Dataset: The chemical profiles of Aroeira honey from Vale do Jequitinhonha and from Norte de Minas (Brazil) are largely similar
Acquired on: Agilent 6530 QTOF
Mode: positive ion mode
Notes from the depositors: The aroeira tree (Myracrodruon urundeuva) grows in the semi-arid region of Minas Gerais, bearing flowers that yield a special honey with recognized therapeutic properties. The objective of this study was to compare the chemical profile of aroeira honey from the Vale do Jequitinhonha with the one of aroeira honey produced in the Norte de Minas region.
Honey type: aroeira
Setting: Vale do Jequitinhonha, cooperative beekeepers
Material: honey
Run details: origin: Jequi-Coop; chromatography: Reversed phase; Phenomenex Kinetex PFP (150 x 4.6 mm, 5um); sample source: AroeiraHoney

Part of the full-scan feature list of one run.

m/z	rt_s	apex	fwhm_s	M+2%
186.143	716	1.4e3	14	-
170.990	716	1.3e3	17	-
441.167	716	1.3e3	11	-
361.099	716	1.2e3	3	-
201.012	716	1.2e3	7	-
249.103	716	3.5e3	5	-
455.176	716	2.8e3	4	-
445.792	716	2.5e3	39	-
159.078	716	2.4e3	9	-
396.173	716	2.3e3	5	-
163.069	716	1.8e3	9	-
126.962	716	1.4e3	11	-
153.084	716	1.3e3	4	-
477.817	716	1.2e3	19	-
239.086	716	1.1e3	3	-
309.125	717	4.9e3	4	25
265.138	717	3.8e3	5	-
209.076	717	1.7e3	4	-
112.950	717	1.3e3	17	-
253.099	717	1.1e3	3	-
120.075	717	2.1e3	7	-
201.118	717	2.1e3	16	-
339.130	717	1.6e3	4	-
116.926	717	1.1e3	8	-
441.796	717	1.1e3	14	-
123.094	718	4.0e3	71	-
130.059	718	2.8e3	5	-
221.110	718	2.0e3	6	-
181.081	718	1.5e3	4	-
331.105	718	1.5e3	4	-
313.171	718	1.4e3	18	-
456.182	718	1.1e3	9	-
223.128	718	1.1e3	4	-
133.044	718	1.1e3	9	-
176.980	718	2.4e3	4	-
251.156	718	1.6e3	4	-
361.091	718	1.5e3	5	-
450.157	718	1.4e3	4	-
158.054	718	1.3e3	5	-
143.055	718	1.2e3	5	-
267.152	718	1.2e3	11	-
261.132	718	1.2e3	7	-
317.116	718	1.1e3	8	-
185.112	719	1.2e3	5	-
123.075	719	1.2e3	4	-
341.145	719	1.1e3	2	-
450.240	719	2.5e3	6	-
136.107	719	1.7e3	8	-
265.018	719	1.6e3	9	-
428.159	719	1.6e3	7	-
397.135	719	1.3e3	5	-
417.192	719	1.2e3	3	-
281.037	719	1.1e3	7	-
200.101	719	1.1e3	5	-
158.148	720	4.1e3	14	-
313.120	720	2.7e3	7	-
450.236	720	2.3e3	4	-
348.117	720	2.1e3	26	-
273.127	720	1.7e3	9	-
143.059	720	1.3e3	8	-
363.166	720	1.2e3	5	-
103.050	720	1.1e3	5	-
273.165	720	1.9e3	6	-
353.296	720	1.3e3	11	-
193.153	720	1.2e3	8	-
114.087	720	1.2e3	13	-
353.240	721	2.7e3	4	-
943.992	721	2.4e3	7	-
158.186	721	1.7e3	3	-
314.169	721	1.2e3	4	-
405.241	721	3.1e3	9	-
118.060	721	2.1e3	15	-
378.108	721	2.0e3	4	-
303.143	721	1.5e3	7	-
356.131	721	1.5e3	9	-
319.111	721	1.5e3	4	-
299.114	721	1.3e3	3	-
291.111	721	1.2e3	4	-
223.126	722	2.0e3	4	-
136.042	722	1.2e3	6	-
135.044	723	4.9e3	5	-
367.164	723	1.6e3	5	-
171.102	724	2.7e3	6	-
126.970	724	2.6e3	3	-
128.986	724	1.9e3	3	-
280.162	724	1.8e3	5	-
101.964	724	1.7e3	6	-
182.962	724	1.6e3	6	-
195.101	724	1.1e3	7	-
242.944	724	4.6e3	6	-
367.067	724	1.5e3	5	-
110.975	724	1.3e3	5	-
106.065	724	1.3e3	5	-
198.147	724	1.1e3	4	-
182.984	725	2.1e3	5	-
184.985	725	2.0e3	6	-
145.955	725	1.7e3	5	-
125.095	725	1.7e3	4	-
139.963	725	1.6e3	5	-
148.112	725	1.5e3	5	-
209.116	725	1.3e3	5	-
168.984	725	1.1e3	4	-
137.132	725	1.1e3	5	-
145.050	725	1.1e3	5	-
153.091	725	1.1e3	5	-
240.941	725	2.1e3	5	-
100.957	725	1.4e3	5	-
449.791	725	1.1e3	5	-
323.140	726	3.6e3	5	-
299.091	726	3.5e3	4	-
127.039	726	2.5e3	5	-
227.125	726	1.7e3	5	-
223.094	726	1.7e3	3	-
118.085	726	1.4e3	4	-
103.076	726	1.3e3	5	-
199.075	726	1.3e3	6	-
313.125	726	1.2e3	4	-
355.129	726	4.3e3	5	-
185.116	726	4.0e3	8	-
118.919	726	2.4e3	4	-
121.029	726	1.6e3	4	-
277.134	726	1.4e3	4	-
108.080	726	1.2e3	5	-
137.059	726	1.2e3	4	-
381.144	726	1.2e3	5	-
121.102	726	1.1e3	4	-
121.051	727	3.9e3	5	-
377.112	727	2.6e3	5	-
111.010	727	2.5e3	6	-
185.042	727	2.4e3	6	-
391.285	727	2.4e3	4	-
130.160	727	2.3e3	5	-
143.001	727	2.0e3	6	-
140.962	727	1.2e3	6	-
133.928	727	1.2e3	5	-
369.152	727	1.2e3	5	-
158.190	727	1.2e3	4	-
351.095	727	3.0e3	6	-
305.130	727	2.7e3	5	-
375.199	727	2.4e3	3	-
136.931	727	2.1e3	5	-
109.102	727	1.9e3	5	-
319.117	727	1.7e3	4	-
396.179	727	1.4e3	3	-
126.972	728	3.2e3	4	-
115.960	728	1.2e3	6	-
113.964	728	2.9e3	2	-
